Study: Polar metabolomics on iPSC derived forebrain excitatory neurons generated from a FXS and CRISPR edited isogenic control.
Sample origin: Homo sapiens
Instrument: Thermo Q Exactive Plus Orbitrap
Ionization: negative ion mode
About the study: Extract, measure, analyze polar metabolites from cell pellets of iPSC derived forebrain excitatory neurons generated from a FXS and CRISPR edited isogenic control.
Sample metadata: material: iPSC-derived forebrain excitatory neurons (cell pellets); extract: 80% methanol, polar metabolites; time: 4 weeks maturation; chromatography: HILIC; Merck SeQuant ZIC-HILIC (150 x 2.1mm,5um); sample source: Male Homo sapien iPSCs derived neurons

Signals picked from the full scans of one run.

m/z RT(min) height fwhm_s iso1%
211.081 4.26 4.9e4 6 -
93.027 4.26 4.7e4 19 -
171.030 4.26 4.5e4 6 -
206.068 4.26 4.4e4 22 -
173.065 4.26 4.3e4 6 -
120.032 4.26 4.2e4 10 -
124.059 4.26 4.0e4 6 -
147.075 4.26 3.6e4 12 -
215.068 4.28 6.2e4 39 -
124.039 4.28 6.1e4 13 -
211.097 4.28 5.3e4 36 -
163.069 4.28 4.3e4 25 -
163.014 4.28 3.9e4 15 -
103.029 4.28 3.5e4 9 -
117.020 4.30 1.9e5 4 -
151.039 4.30 5.1e4 32 -
160.087 4.30 4.7e4 26 -
126.055 4.30 4.7e4 13 -
80.915 4.30 4.3e4 15 -
217.109 4.30 3.7e4 10 -
124.014 4.33 4.9e4 22 -
163.112 4.33 4.8e4 7 -
214.092 4.33 4.3e4 6 -
145.015 4.33 4.2e4 6 -
80.010 4.33 3.8e4 10 -
112.984 4.33 3.6e4 6 -
221.068 4.33 3.3e4 6 -
164.890 4.33 3.3e4 7 -
162.959 4.35 1.3e5 90 -
164.001 4.35 1.0e5 14 -
122.966 4.35 6.0e4 71 -
194.905 4.35 5.0e4 22 -
152.082 4.35 4.4e4 7 -
334.897 4.35 3.2e4 52 -
92.970 4.38 9.6e4 6 -
208.062 4.38 4.8e4 6 -
137.939 4.38 4.7e4 22 -
93.002 4.38 4.0e4 7 -
188.939 4.38 3.9e4 7 -
221.104 4.40 6.9e4 29 -
127.075 4.40 5.2e4 7 -
78.918 4.40 4.4e4 10 -
130.050 4.40 3.6e4 9 -
95.974 4.43 1.4e5 16 -
103.998 4.43 5.5e4 110 -
156.066 4.43 3.9e4 10 -
109.003 4.45 6.7e4 6 -
79.956 4.45 6.4e4 113 -
285.111 4.45 4.4e4 9 -
151.014 4.45 3.8e4 7 -
167.045 4.45 3.6e4 7 -
139.014 4.47 6.4e4 119 -
71.012 4.47 5.4e4 6 -
132.011 4.47 3.5e4 6 -
234.063 4.47 3.2e4 16 -
155.001 4.50 1.1e5 12 -
112.970 4.50 9.4e4 14 -
115.058 4.50 5.7e4 25 -
233.068 4.50 4.3e4 6 -
151.061 4.52 1.4e5 90 -
108.032 4.52 1.1e5 166 -
178.073 4.52 8.6e4 14 -
189.089 4.52 7.7e4 25 -
149.082 4.52 7.3e4 58 -
214.109 4.52 6.6e4 29 -
176.093 4.52 6.5e4 17 -
182.056 4.52 5.9e4 14 -
179.093 4.52 5.3e4 12 -
152.082 4.52 4.7e4 23 -
123.038 4.52 4.2e4 9 -
137.939 4.52 3.9e4 6 -
240.085 4.55 1.0e5 17 -
123.030 4.55 9.2e4 45 -
212.057 4.55 9.2e4 119 -
197.057 4.55 7.0e4 83 -
170.071 4.55 6.6e4 48 -
157.086 4.55 5.7e4 67 -
281.099 4.55 5.7e4 13 -
141.020 4.55 5.4e4 19 -
220.059 4.55 5.1e4 17 -
94.037 4.55 4.6e4 30 -
214.092 4.55 4.3e4 9 -
217.109 4.55 3.9e4 6 -
134.054 4.57 6.6e4 78 -
199.081 4.57 6.4e4 68 -
151.070 4.57 6.1e4 22 -
146.081 4.57 6.0e4 20 -
188.082 4.57 5.5e4 16 -
176.065 4.57 5.5e4 19 -
262.067 4.57 5.3e4 18 -
208.062 4.57 5.3e4 13 -
147.075 4.57 5.2e4 6 -
113.023 4.57 5.0e4 20 -
175.098 4.57 4.6e4 10 -
174.086 4.57 4.6e4 10 -
256.095 4.57 4.3e4 10 -
146.046 4.59 7.8e4 55 -
180.041 4.59 6.5e4 30 -
121.003 4.59 5.9e4 52 -
134.894 4.59 5.6e4 74 -
